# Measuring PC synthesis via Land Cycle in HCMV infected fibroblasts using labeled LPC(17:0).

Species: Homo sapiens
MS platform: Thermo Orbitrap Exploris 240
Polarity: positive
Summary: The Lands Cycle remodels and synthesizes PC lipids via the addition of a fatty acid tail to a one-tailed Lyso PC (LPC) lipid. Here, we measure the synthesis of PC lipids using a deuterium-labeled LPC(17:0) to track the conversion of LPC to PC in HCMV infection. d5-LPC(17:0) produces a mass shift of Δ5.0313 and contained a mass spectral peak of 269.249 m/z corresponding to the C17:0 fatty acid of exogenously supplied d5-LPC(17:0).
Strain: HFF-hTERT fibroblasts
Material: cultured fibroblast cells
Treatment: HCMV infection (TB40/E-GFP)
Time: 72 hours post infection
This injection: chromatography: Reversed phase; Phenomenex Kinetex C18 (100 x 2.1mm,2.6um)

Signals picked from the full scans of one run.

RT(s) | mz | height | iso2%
466 | 859.5713 | 5.0e5 | -
466 | 842.5891 | 4.6e5 | -
466 | 1561.1959 | 4.2e5 | -
466 | 531.4449 | 4.2e5 | -
467 | 881.5588 | 7.1e5 | -
467 | 791.1235 | 6.4e5 | -
467 | 854.5402 | 4.6e5 | -
468 | 823.6685 | 7.0e5 | -
468 | 720.5529 | 6.5e5 | -
469 | 797.0825 | 7.5e5 | -
469 | 805.0942 | 4.5e5 | -
469 | 812.5401 | 4.4e5 | -
469 | 798.5249 | 3.7e5 | -
469 | 838.6205 | 3.5e5 | -
470 | 841.6464 | 6.2e5 | -
470 | 806.5669 | 3.2e5 | -
470 | 863.5820 | 3.1e5 | -
470 | 860.5740 | 3.8e5 | -
470 | 1370.0833 | 3.3e5 | -
471 | 569.4773 | 7.6e5 | -
471 | 796.5229 | 2.7e5 | -
472 | 600.5192 | 6.1e5 | -
472 | 1340.8856 | 5.7e5 | -
472 | 454.3970 | 4.8e5 | -
473 | 1548.1823 | 3.0e5 | -
474 | 1144.7684 | 7.6e5 | -
474 | 814.5315 | 4.4e5 | -
474 | 1492.1304 | 2.6e5 | -
474 | 796.0727 | 2.5e5 | -
474 | 832.2397 | 2.2e5 | -
474 | 847.6885 | 2.1e5 | -
474 | 692.5582 | 4.0e5 | -
474 | 751.5448 | 2.8e5 | -
474 | 1515.1162 | 2.7e5 | -
474 | 790.5728 | 2.3e5 | -
474 | 809.6680 | 2.1e5 | -
475 | 605.5500 | 7.8e5 | -
475 | 763.7275 | 3.4e5 | -
475 | 733.6211 | 2.7e5 | -
475 | 550.6283 | 2.4e5 | -
475 | 718.5370 | 2.3e5 | -
475 | 537.5348 | 2.0e5 | -
475 | 479.3197 | 2.0e5 | -
476 | 972.7329 | 7.7e5 | -
476 | 994.7155 | 6.5e5 | -
476 | 784.5229 | 5.4e5 | -
476 | 1170.7832 | 4.1e5 | -
476 | 807.6344 | 3.8e5 | -
476 | 809.6236 | 3.0e5 | -
476 | 562.4099 | 2.2e5 | -
476 | 704.5772 | 1.7e5 | -
476 | 756.5521 | 1.5e5 | -
477 | 763.5442 | 6.7e5 | -
477 | 523.4719 | 5.1e5 | -
477 | 818.5655 | 4.9e5 | -
477 | 563.4642 | 2.9e5 | -
477 | 572.4884 | 2.4e5 | -
477 | 479.3924 | 1.3e5 | -
478 | 778.5742 | 7.0e5 | -
478 | 502.4101 | 3.1e5 | -
478 | 616.4624 | 2.2e5 | -
478 | 761.5250 | 2.2e5 | -
478 | 722.5956 | 2.0e5 | -
478 | 792.0887 | 1.4e5 | -
478 | 808.6206 | 6.2e5 | -
478 | 800.5551 | 3.3e5 | -
478 | 550.3526 | 1.6e5 | -
478 | 797.6046 | 1.5e5 | -
479 | 596.5245 | 3.0e5 | -
479 | 857.5998 | 2.6e5 | -
479 | 731.6054 | 1.8e5 | -
479 | 601.4805 | 1.4e5 | -
479 | 804.5891 | 1.3e5 | -
479 | 419.2427 | 1.2e5 | -
480 | 890.5838 | 2.0e5 | -
480 | 617.5125 | 1.8e5 | -
480 | 577.5187 | 1.7e5 | -
480 | 851.6328 | 1.3e5 | -
481 | 796.6662 | 7.1e5 | -
481 | 794.5661 | 5.1e5 | -
482 | 769.5919 | 6.0e5 | -
482 | 828.5474 | 3.6e5 | -
482 | 634.5400 | 3.0e5 | -
482 | 639.4953 | 2.9e5 | -
482 | 718.6339 | 2.0e5 | -
482 | 460.3056 | 1.3e5 | -
482 | 550.5556 | 3.9e5 | -
482 | 1124.8024 | 3.0e5 | -
482 | 467.4093 | 3.0e5 | -
482 | 668.6184 | 2.9e5 | -
482 | 594.5626 | 2.5e5 | -
482 | 235.1692 | 2.0e5 | -
482 | 832.6055 | 2.0e5 | -
482 | 816.5479 | 2.0e5 | -
482 | 453.2246 | 1.1e5 | -
483 | 584.5245 | 5.5e5 | -
483 | 669.6863 | 4.3e5 | -
483 | 549.4876 | 3.0e5 | -
483 | 868.5554 | 3.0e5 | -
483 | 855.6619 | 2.9e5 | -
483 | 850.6299 | 2.2e5 | -
483 | 806.1043 | 1.8e5 | -
483 | 811.0989 | 1.7e5 | -
483 | 813.1128 | 1.2e5 | -
483 | 797.6070 | 1.0e5 | -
484 | 797.6236 | 6.5e5 | -
484 | 883.6154 | 3.8e5 | -
484 | 895.5743 | 3.2e5 | -
484 | 814.6771 | 2.5e5 | -
484 | 564.4314 | 2.4e5 | -
484 | 781.5740 | 1.8e5 | -
484 | 821.6237 | 1.7e5 | -
484 | 900.6060 | 1.6e5 | -
484 | 479.3195 | 1.6e5 | -
484 | 727.6634 | 1.1e5 | -
484 | 720.6091 | 9.5e4 | -
484 | 279.0931 | 8.4e4 | -
485 | 755.5768 | 6.5e5 | -
485 | 589.4800 | 4.0e5 | -
485 | 826.5712 | 2.9e5 | -
485 | 946.5718 | 1.3e5 | -
485 | 579.4018 | 1.2e5 | -
485 | 796.6369 | 1.1e5 | -
485 | 754.5352 | 1.0e5 | -
486 | 843.6622 | 4.7e5 | -
486 | 961.7366 | 2.0e5 | -
486 | 856.5887 | 1.0e5 | -
486 | 796.6542 | 7.7e5 | -
486 | 821.6496 | 6.8e5 | -
486 | 756.5899 | 6.4e5 | -
486 | 862.5709 | 2.7e5 | -
486 | 831.6027 | 1.3e5 | -
486 | 703.5461 | 9.8e4 | -
487 | 580.5661 | 5.3e5 | -
487 | 209.1172 | 4.6e5 | -
487 | 602.5481 | 3.3e5 | -
487 | 706.5738 | 2.8e5 | -
487 | 809.6504 | 1.4e5 | -
488 | 504.5137 | 2.4e5 | -
488 | 804.5479 | 1.7e5 | -
488 | 822.6811 | 1.4e5 | -
489 | 1162.8181 | 3.8e5 | -
489 | 1184.8005 | 2.3e5 | -
489 | 419.2621 | 1.5e5 | -
489 | 874.5898 | 1.3e5 | -
489 | 489.4154 | 1.3e5 | -
489 | 849.6164 | 8.8e4 | -
490 | 593.5975 | 6.2e5 | -
490 | 946.7395 | 2.3e5 | -
490 | 1427.0194 | 2.3e5 | -
490 | 736.5059 | 2.2e5 | -
490 | 419.3155 | 2.0e5 | -
490 | 611.1840 | 2.0e5 | -
490 | 615.5716 | 1.8e5 | -
490 | 888.5866 | 1.6e5 | -
490 | 798.5377 | 1.6e5 | -
490 | 638.5717 | 1.1e5 | -
490 | 558.4210 | 1.0e5 | -
490 | 363.1565 | 9.9e4 | -
490 | 811.6200 | 8.3e4 | -
491 | 776.5558 | 6.2e5 | -
491 | 572.5246 | 4.1e5 | -
491 | 537.4876 | 4.0e5 | -
491 | 694.4954 | 3.6e5 | -
491 | 918.7079 | 2.8e5 | -
491 | 761.7121 | 2.2e5 | -
491 | 798.6806 | 2.1e5 | -
491 | 774.5384 | 2.0e5 | -
491 | 656.6184 | 1.9e5 | -
491 | 674.5041 | 9.3e4 | -
491 | 766.6538 | 6.6e5 | -
491 | 780.5901 | 4.2e5 | -
491 | 652.6709 | 4.0e5 | -
491 | 575.5031 | 3.5e5 | -
491 | 577.4800 | 3.5e5 | -
491 | 587.5483 | 3.0e5 | -
491 | 603.5344 | 1.9e5 | -
491 | 886.7883 | 1.7e5 | -
491 | 904.6002 | 1.7e5 | -
491 | 699.2548 | 1.5e5 | -
491 | 341.2685 | 9.4e4 | -
492 | 464.2641 | 1.5e5 | -
492 | 802.5712 | 1.5e5 | -
492 | 521.3665 | 9.8e4 | -
492 | 854.6486 | 9.5e4 | -
492 | 771.6367 | 8.9e4 | -
492 | 680.6183 | 8.2e4 | -
493 | 776.6161 | 7.3e5 | -
493 | 752.5553 | 4.4e5 | -
493 | 823.6395 | 1.3e5 | -
493 | 664.6236 | 1.3e5 | -
493 | 822.6705 | 1.2e5 | -
494 | 615.4954 | 6.0e5 | -
494 | 624.2358 | 5.5e5 | -
494 | 694.6338 | 3.8e5 | -
494 | 630.6180 | 3.5e5 | -
494 | 842.5629 | 2.9e5 | -
494 | 837.6827 | 1.9e5 | -
494 | 858.6592 | 1.4e5 | -
495 | 820.5815 | 7.2e5 | -
